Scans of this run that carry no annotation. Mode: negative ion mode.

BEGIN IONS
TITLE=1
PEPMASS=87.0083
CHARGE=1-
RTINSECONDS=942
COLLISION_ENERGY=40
53.047 21
61.369 23
62.695 22
71.998 24
75.548 20
76.615 21
79.604 21
79.661 22
87.008 100
END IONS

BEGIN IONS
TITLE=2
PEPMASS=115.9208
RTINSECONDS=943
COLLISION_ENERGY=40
89.014 2
97.931 8
99.926 100
END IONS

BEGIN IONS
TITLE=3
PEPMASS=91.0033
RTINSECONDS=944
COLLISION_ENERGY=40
57.710 55
65.014 100
68.260 61
72.733 52
END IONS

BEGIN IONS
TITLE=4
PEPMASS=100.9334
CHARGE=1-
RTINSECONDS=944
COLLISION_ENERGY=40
83.930 1
100.933 100
END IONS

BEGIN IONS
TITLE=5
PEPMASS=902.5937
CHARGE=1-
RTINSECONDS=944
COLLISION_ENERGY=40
72.988 4
92.087 16
99.926 5
116.929 100
117.929 5
271.137 4
303.234 7
331.267 5
346.296 4
732.286 4
842.568 7
END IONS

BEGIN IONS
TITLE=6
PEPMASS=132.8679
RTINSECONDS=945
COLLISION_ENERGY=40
65.014 2
91.030 1
106.041 1
132.868 100
END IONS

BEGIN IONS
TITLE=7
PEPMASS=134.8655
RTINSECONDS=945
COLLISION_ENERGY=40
99.926 24
134.866 100
END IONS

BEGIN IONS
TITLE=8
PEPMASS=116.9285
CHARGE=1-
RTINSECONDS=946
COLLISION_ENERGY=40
99.926 40
100.926 1
116.929 100
END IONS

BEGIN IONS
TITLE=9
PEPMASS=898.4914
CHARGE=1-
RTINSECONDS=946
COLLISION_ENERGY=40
99.926 6
116.929 100
END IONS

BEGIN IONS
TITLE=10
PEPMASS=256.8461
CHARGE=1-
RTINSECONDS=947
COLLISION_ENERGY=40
99.925 9
116.929 100
END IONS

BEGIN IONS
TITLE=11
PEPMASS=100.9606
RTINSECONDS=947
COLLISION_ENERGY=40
83.930 5
100.961 100
END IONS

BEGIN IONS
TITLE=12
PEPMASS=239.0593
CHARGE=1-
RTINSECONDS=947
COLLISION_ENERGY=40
74.990 21
91.022 13
93.001 11
116.929 3
149.010 9
180.083 3
223.029 100
END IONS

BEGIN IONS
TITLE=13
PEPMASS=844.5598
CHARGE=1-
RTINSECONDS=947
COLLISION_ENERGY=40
61.988 78
188.241 76
246.772 75
283.265 99
303.235 100
308.079 74
365.720 81
480.840 81
729.240 77
END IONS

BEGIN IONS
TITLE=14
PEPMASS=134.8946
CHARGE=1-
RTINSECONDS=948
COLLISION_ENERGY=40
99.926 8
134.895 100
END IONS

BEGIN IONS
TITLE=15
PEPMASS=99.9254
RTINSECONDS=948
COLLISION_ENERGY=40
83.931 1
97.931 6
99.926 100
END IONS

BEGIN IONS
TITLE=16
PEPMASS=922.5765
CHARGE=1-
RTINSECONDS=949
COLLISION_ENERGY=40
80.943 8
112.986 71
114.934 14
116.123 8
116.928 100
167.837 8
259.853 10
END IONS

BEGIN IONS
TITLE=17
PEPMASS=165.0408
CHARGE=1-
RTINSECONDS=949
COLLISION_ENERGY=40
59.886 3
59.897 4
66.009 5
74.990 8
78.959 4
86.937 4
91.022 5
92.088 8
93.001 5
96.970 4
133.115 4
149.010 100
165.041 18
END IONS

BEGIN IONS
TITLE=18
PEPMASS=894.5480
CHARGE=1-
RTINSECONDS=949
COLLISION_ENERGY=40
63.898 12
76.246 13
112.986 100
131.446 11
231.104 15
END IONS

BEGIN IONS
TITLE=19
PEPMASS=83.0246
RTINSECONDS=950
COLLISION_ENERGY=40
66.958 1
68.001 1
83.025 100
END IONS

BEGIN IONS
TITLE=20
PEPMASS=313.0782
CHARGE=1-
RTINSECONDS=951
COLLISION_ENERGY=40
74.990 54
91.022 100
93.001 38
184.705 3
END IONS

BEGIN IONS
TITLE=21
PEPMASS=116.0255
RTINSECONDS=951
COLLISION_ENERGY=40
99.926 100
END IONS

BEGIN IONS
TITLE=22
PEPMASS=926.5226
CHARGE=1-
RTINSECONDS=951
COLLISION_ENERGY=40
99.926 8
116.929 100
117.929 4
END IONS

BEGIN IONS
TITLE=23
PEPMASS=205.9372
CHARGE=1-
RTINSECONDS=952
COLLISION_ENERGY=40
65.014 5
99.926 24
106.041 100
109.934 8
158.839 4
205.937 6
END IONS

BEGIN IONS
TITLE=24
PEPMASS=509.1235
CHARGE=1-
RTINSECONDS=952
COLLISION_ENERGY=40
99.926 100
115.921 33
168.003 27
175.005 27
177.905 31
185.027 25
452.148 29
END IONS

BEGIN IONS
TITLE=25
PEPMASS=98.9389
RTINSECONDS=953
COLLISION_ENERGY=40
53.064 2
94.120 2
98.939 100
END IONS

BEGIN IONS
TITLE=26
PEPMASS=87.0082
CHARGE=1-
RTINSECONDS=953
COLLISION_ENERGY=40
52.728 21
52.835 18
53.158 15
53.469 15
54.274 17
54.482 16
61.614 18
64.438 21
73.318 19
73.702 19
87.009 100
END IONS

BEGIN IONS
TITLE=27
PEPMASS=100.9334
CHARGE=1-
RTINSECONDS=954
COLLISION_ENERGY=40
83.931 1
100.933 100
END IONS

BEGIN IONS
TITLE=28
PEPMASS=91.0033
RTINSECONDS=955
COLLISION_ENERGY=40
65.014 100
70.344 22
71.297 20
END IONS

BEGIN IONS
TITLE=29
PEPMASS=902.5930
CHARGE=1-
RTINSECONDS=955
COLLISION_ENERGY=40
78.958 6
116.929 100
132.072 5
158.997 5
230.967 6
365.244 6
481.683 6
538.984 5
842.577 6
END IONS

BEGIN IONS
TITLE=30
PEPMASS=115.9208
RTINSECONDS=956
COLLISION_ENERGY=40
97.931 8
99.926 100
END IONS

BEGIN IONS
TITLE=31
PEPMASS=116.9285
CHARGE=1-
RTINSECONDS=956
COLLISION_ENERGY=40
99.926 38
100.926 2
116.929 100
END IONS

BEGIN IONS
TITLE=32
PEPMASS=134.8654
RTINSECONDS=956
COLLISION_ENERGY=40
99.926 24
134.866 100
END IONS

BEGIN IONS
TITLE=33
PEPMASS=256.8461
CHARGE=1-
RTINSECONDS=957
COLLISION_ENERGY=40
92.088 4
99.926 8
116.929 100
END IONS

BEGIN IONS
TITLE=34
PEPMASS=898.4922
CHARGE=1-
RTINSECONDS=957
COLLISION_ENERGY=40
99.926 5
116.929 100
END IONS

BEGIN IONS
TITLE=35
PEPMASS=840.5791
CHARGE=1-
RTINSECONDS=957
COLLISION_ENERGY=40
60.979 42
78.959 46
138.062 39
269.250 100
303.232 56
354.723 47
364.449 42
428.754 50
END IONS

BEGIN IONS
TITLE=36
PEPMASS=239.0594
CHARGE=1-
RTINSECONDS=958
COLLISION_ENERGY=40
74.990 15
91.022 17
92.087 2
93.001 9
116.928 2
149.010 5
223.029 100
END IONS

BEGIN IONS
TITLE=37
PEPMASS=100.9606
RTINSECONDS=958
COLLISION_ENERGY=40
83.930 6
100.961 100
END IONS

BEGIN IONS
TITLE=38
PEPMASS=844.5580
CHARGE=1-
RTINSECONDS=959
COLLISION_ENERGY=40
78.959 55
92.088 72
116.935 53
151.969 48
217.237 58
283.264 98
303.233 100
433.256 53
435.299 63
547.937 58
749.466 59
END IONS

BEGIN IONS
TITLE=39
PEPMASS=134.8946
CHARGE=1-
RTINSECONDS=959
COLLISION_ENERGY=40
99.926 8
134.895 100
END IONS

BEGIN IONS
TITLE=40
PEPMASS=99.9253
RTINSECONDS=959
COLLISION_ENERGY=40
83.930 1
97.931 7
99.926 100
END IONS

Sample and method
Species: Canis lupus familiaris
Mass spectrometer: Thermo Q Exactive Orbitrap
Run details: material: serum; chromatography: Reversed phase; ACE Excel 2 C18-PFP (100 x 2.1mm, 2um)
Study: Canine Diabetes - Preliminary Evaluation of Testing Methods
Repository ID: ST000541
